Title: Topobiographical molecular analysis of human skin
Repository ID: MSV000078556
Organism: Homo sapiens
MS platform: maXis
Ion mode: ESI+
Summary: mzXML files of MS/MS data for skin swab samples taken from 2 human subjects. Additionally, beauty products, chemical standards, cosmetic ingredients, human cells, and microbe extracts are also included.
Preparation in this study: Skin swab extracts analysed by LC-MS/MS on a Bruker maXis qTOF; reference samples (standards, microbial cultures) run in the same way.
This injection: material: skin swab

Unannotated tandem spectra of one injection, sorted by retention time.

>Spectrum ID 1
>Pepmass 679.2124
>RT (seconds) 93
M/Z	Relative intensity
160.984	0.04
179.065	0.04
285.068	0.05
292.950	0.05
294.992	0.05
337.100	0.60
339.112	0.08
343.043	0.05
345.156	0.06
349.380	0.05
365.133	1.00
366.134	0.37
367.139	0.08
391.906	0.05
472.543	0.05
476.059	0.05
582.119	0.05

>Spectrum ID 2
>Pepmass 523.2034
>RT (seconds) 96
M/Z	Relative intensity
181.080	0.08
206.044	0.06
225.104	0.13
241.061	0.06
330.051	0.04
337.098	0.17
337.151	0.07
365.133	1.00
365.367	0.09
366.135	0.33
367.133	0.09
383.151	0.07
403.140	0.07
421.128	0.11
475.509	0.07
476.246	0.06
480.568	0.07
484.013	0.06
508.486	0.09
510.003	0.08

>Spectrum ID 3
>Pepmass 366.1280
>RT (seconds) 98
M/Z	Relative intensity
151.099	0.76
165.135	0.72
169.932	0.90
174.897	0.79
181.074	0.76
209.072	0.76
239.031	0.72
239.250	0.86
243.101	0.52
247.065	0.76
248.925	0.65
265.112	0.79
279.081	0.79
283.068	0.72
360.145	1.00

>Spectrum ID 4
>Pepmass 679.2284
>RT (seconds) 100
M/Z	Relative intensity
145.108	0.05
282.008	0.04
284.971	0.05
321.048	0.04
337.102	0.52
338.109	0.14
358.860	0.04
365.132	1.00
366.134	0.37
368.150	0.05
383.093	0.08
509.145	0.05
512.236	0.04
521.516	0.06
525.081	0.04
603.577	0.04
637.369	0.05

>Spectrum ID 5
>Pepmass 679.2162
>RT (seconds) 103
M/Z	Relative intensity
98.970	0.04
231.164	0.05
266.921	0.04
308.132	0.06
337.101	0.53
338.107	0.13
339.105	0.06
356.972	0.04
365.132	1.00
366.138	0.17
367.137	0.09
383.136	0.04
454.799	0.06
497.198	0.04
522.956	0.05
576.831	0.05
620.993	0.05
624.993	0.05

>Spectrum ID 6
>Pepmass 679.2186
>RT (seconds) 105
M/Z	Relative intensity
151.003	0.05
181.047	0.05
209.117	0.05
225.053	0.05
228.920	0.05
337.103	0.59
338.105	0.27
339.108	0.05
361.123	0.05
365.133	1.00
366.133	0.38
367.138	0.04
368.150	0.08
397.900	0.05
401.760	0.05
417.086	0.05
437.041	0.05
457.023	0.06
497.978	0.05
508.033	0.05
514.074	0.06
552.094	0.05
557.095	0.05
657.997	0.06

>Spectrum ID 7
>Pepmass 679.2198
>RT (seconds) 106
M/Z	Relative intensity
149.055	0.05
163.070	0.04
237.111	0.04
242.985	0.04
256.030	0.06
269.037	0.07
311.983	0.05
335.335	0.05
337.102	0.56
338.106	0.15
340.103	0.04
357.092	0.04
365.132	1.00
366.139	0.33
367.145	0.06
368.147	0.07
381.045	0.06
388.976	0.05
411.079	0.05
426.970	0.05
475.556	0.04
502.928	0.05
560.484	0.04
562.575	0.04
581.035	0.05
633.400	0.04
636.557	0.05
652.034	0.05

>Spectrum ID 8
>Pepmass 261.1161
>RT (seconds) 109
M/Z	Relative intensity
97.990	0.85
113.054	0.70
128.057	0.78
141.089	0.81
175.055	0.74
196.165	0.85
215.088	1.00
225.035	0.81
243.084	0.81
245.060	0.93

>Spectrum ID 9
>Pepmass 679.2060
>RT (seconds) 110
M/Z	Relative intensity
98.970	0.06
141.032	0.04
164.082	0.04
209.046	0.04
243.103	0.05
267.048	0.05
280.042	0.05
311.993	0.05
326.037	0.05
333.042	0.05
337.103	0.52
338.102	0.07
365.133	1.00
366.136	0.28
367.135	0.07
367.171	0.04
393.108	0.05
397.079	0.04
434.965	0.04
470.230	0.05
483.117	0.04
487.001	0.05
491.279	0.05
497.078	0.04
543.987	0.05
585.073	0.05
587.041	0.04
623.294	0.05

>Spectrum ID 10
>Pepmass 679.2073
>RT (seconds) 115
M/Z	Relative intensity
337.102	0.39
338.106	0.11
365.133	1.00
366.135	0.22
367.139	0.11
441.988	0.04

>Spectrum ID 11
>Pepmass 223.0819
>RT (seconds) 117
M/Z	Relative intensity
115.071	0.40
119.051	0.60
139.077	0.49
141.094	0.49
141.962	0.60
147.076	0.43
161.027	0.55
161.090	0.43
177.091	0.55
180.991	0.40
182.039	0.72
182.114	0.57
185.055	0.51
187.087	0.47
189.088	0.47
193.073	0.49
197.122	0.40
205.079	0.38
207.073	0.45
207.098	1.00

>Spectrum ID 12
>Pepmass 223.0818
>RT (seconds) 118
M/Z	Relative intensity
99.039	0.47
105.028	0.58
109.065	1.00
112.953	0.47
123.038	0.44
123.078	0.95
138.971	0.56
141.088	0.84
141.957	0.93
146.109	0.58
147.124	0.74
149.126	0.44
151.072	0.58
159.966	0.74
160.988	0.47
162.061	0.44
163.108	0.49
167.103	0.47
176.095	0.47
179.073	0.51
189.126	0.88
194.083	0.51
195.026	0.49
204.082	0.72
205.081	0.49
207.096	0.70
221.119	0.49
221.175	0.51

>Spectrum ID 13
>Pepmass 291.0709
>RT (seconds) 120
M/Z	Relative intensity
123.042	0.41
124.046	0.04
139.037	1.00
140.040	0.09
147.042	0.14
165.053	0.18
169.047	0.05
207.063	0.14
273.073	0.05

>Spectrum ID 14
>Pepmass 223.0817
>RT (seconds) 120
M/Z	Relative intensity
131.055	0.59
139.039	1.00
144.056	0.74
151.037	0.59
158.990	0.65
163.073	0.65
183.051	0.76
192.034	0.71
205.080	0.59
207.044	0.56
207.138	0.74

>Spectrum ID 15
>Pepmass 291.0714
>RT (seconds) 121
M/Z	Relative intensity
123.042	0.53
139.038	1.00
140.040	0.06
147.042	0.11
165.053	0.17
207.063	0.13
273.074	0.05

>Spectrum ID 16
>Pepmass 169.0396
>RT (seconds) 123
M/Z	Relative intensity
93.030	0.07
105.034	0.13
107.050	0.07
107.083	0.06
109.027	0.62
109.065	0.06
110.034	0.13
111.006	0.23
111.044	0.06
113.059	0.07
120.029	0.07
123.021	0.09
123.085	0.07
124.023	0.08
125.057	0.33
126.029	0.31
126.949	0.08
127.035	0.06
129.974	0.07
139.979	0.06
141.053	1.00
142.062	0.14
144.040	0.07
149.089	0.06
151.037	0.15
152.962	0.06
153.053	0.10
165.033	0.06

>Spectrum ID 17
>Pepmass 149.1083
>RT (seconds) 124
M/Z	Relative intensity
97.022	0.21
103.038	0.21
105.032	1.00
106.034	0.28
109.024	0.28
113.048	0.23
117.094	0.24
130.008	0.40
131.997	0.21
147.113	0.18
149.109	0.31

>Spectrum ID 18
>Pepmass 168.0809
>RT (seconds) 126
M/Z	Relative intensity
112.041	0.09
112.991	0.04
117.090	0.26
121.051	0.04
121.101	0.04
126.026	0.04
129.023	0.05
131.105	0.16
132.062	0.05
139.073	0.06
141.052	0.07
143.992	0.04
147.030	0.07
148.069	0.04
149.114	1.00
150.069	0.05
150.117	0.13
151.124	0.05
153.065	0.05
153.092	0.05

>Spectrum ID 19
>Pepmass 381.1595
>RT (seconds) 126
M/Z	Relative intensity
111.040	0.06
133.064	0.07
161.075	0.06
167.023	0.06
171.091	0.06
179.061	0.06
183.032	0.06
187.059	0.06
189.102	0.07
197.058	0.06
205.078	0.06
216.083	0.08
223.080	0.06
224.094	0.06
230.101	0.06
233.068	1.00
234.069	0.07
235.080	0.06
244.009	0.07
251.080	0.48
267.048	0.07
270.117	0.06
273.109	0.07
299.118	0.06
308.104	0.09
309.225	0.06
335.168	0.14
379.215	0.06

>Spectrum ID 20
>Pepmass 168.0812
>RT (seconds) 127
M/Z	Relative intensity
96.997	0.06
103.040	0.05
107.044	0.05
109.065	0.06
113.967	0.05
116.962	0.05
117.088	0.20
120.082	0.05
121.053	0.06
123.040	0.05
125.985	0.10
126.029	0.05
131.106	0.21
133.015	0.06
138.019	0.05
142.090	0.05
143.096	0.06
145.058	0.06
147.030	0.06
148.072	0.05
149.115	1.00
150.118	0.18
151.133	0.05
153.023	0.06
155.059	0.05
157.043	0.05
159.080	0.05
164.015	0.05

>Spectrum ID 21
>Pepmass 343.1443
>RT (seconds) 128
M/Z	Relative intensity
105.032	0.46
106.033	0.07
135.041	0.06
160.098	0.06
163.073	1.00
164.077	0.08
171.101	0.08
175.076	0.05
183.108	0.05
193.048	0.11
193.081	0.06
210.967	0.04
235.138	0.04
254.074	0.06
307.157	0.05
323.125	0.05
341.191	0.04

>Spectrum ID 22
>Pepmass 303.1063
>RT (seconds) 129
M/Z	Relative intensity
94.041	0.08
122.034	0.10
137.058	1.00
138.062	0.06
153.068	0.05
273.108	0.12

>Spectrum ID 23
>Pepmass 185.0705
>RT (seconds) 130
M/Z	Relative intensity
95.011	0.07
97.968	0.04
111.042	0.07
123.040	0.04
125.057	0.17
126.064	0.04
139.034	0.06
141.086	0.04
153.053	1.00
154.060	0.30
155.065	0.08
165.092	0.06
170.055	0.11

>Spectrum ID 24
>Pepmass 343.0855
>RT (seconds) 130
M/Z	Relative intensity
98.974	0.05
105.032	0.39
111.042	0.05
125.056	0.04
153.050	0.05
154.058	0.04
163.073	1.00
164.079	0.18
181.047	0.17
185.080	0.14
189.047	0.05
192.968	0.04
196.093	0.05
205.035	0.04
248.088	0.05
268.066	0.05
274.178	0.04
283.023	0.04
296.195	0.04
299.094	0.07
326.094	0.04
341.156	0.06

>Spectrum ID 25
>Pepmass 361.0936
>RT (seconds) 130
M/Z	Relative intensity
91.050	0.10
105.033	0.18
108.023	0.06
110.030	0.06
115.040	0.06
121.024	0.08
137.061	0.07
138.028	0.06
163.074	1.00
164.076	0.13
165.084	0.05
171.098	0.06
181.047	0.67
182.052	0.06
185.080	0.06
196.040	0.07
197.046	0.06
199.054	0.08
207.061	0.05
208.095	0.13
209.106	0.06
234.081	0.05
239.053	0.07
249.035	0.06
294.746	0.05
308.177	0.08
325.093	0.12
343.100	0.14

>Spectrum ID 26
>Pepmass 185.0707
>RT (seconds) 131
M/Z	Relative intensity
95.012	0.06
97.967	0.06
98.968	0.06
125.058	0.24
137.056	0.04
139.036	0.10
141.088	0.08
141.957	0.06
153.053	1.00
154.060	0.37
155.066	0.05
156.066	0.05
159.966	0.07
165.047	0.04
167.107	0.07
170.056	0.04
183.100	0.07

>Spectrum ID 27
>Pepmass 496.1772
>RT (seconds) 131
M/Z	Relative intensity
96.043	0.05
125.059	0.08
133.055	0.06
139.036	0.08
152.046	0.05
153.051	0.20
154.061	0.15
165.089	0.05
170.054	0.09
185.079	1.00
186.082	0.13
187.084	0.05
197.005	0.06
204.071	0.05
209.095	0.05
241.137	0.07
251.094	0.05
263.085	0.07
281.100	0.10
281.139	0.05
299.104	0.08
305.086	0.05
312.914	0.05
317.124	0.14
340.070	0.06
347.132	0.11
403.691	0.05
416.129	0.05

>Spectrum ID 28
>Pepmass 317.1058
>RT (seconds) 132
M/Z	Relative intensity
95.087	0.07
105.031	0.47
107.042	0.07
125.020	0.06
149.058	1.00
150.061	0.30
151.067	0.07
163.059	0.07
170.056	0.07
171.098	0.22
176.040	0.07
194.050	0.06
197.078	0.11
210.082	0.07
221.081	0.07
224.103	0.07
235.092	0.07
246.185	0.07
248.069	0.07
251.088	0.10
259.102	0.06
263.091	0.08
268.056	0.07
275.100	0.09
281.100	0.08
291.082	0.08
298.039	0.06
315.176	0.07

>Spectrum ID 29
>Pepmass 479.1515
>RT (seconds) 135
M/Z	Relative intensity
115.038	0.15
133.049	0.19
152.043	0.13
163.037	0.09
167.069	0.17
178.060	0.15
179.032	0.15
182.055	0.21
184.072	0.13
185.079	0.89
191.070	0.10
194.055	0.27
197.078	0.30
198.081	0.09
209.079	1.00
210.081	0.10
221.079	0.09
227.089	0.81
228.091	0.14
251.088	0.22
263.089	0.23
281.100	0.93
282.104	0.09
293.099	0.09
299.111	0.40
300.114	0.13
311.109	0.18
317.121	0.18

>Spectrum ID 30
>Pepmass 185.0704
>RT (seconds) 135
M/Z	Relative intensity
95.011	0.13
95.087	0.08
97.965	0.10
110.035	0.26
111.044	0.07
112.042	0.06
118.940	0.07
123.079	0.19
125.059	0.42
127.038	0.08
138.031	0.07
139.038	0.12
141.952	0.12
142.094	0.06
151.074	0.23
153.052	1.00
154.059	0.35
155.064	0.08
156.073	0.07
159.967	0.12
163.939	0.06
165.099	0.07
167.102	0.06
169.055	0.08
169.088	0.07
170.056	0.21
174.072	0.08
179.073	0.07
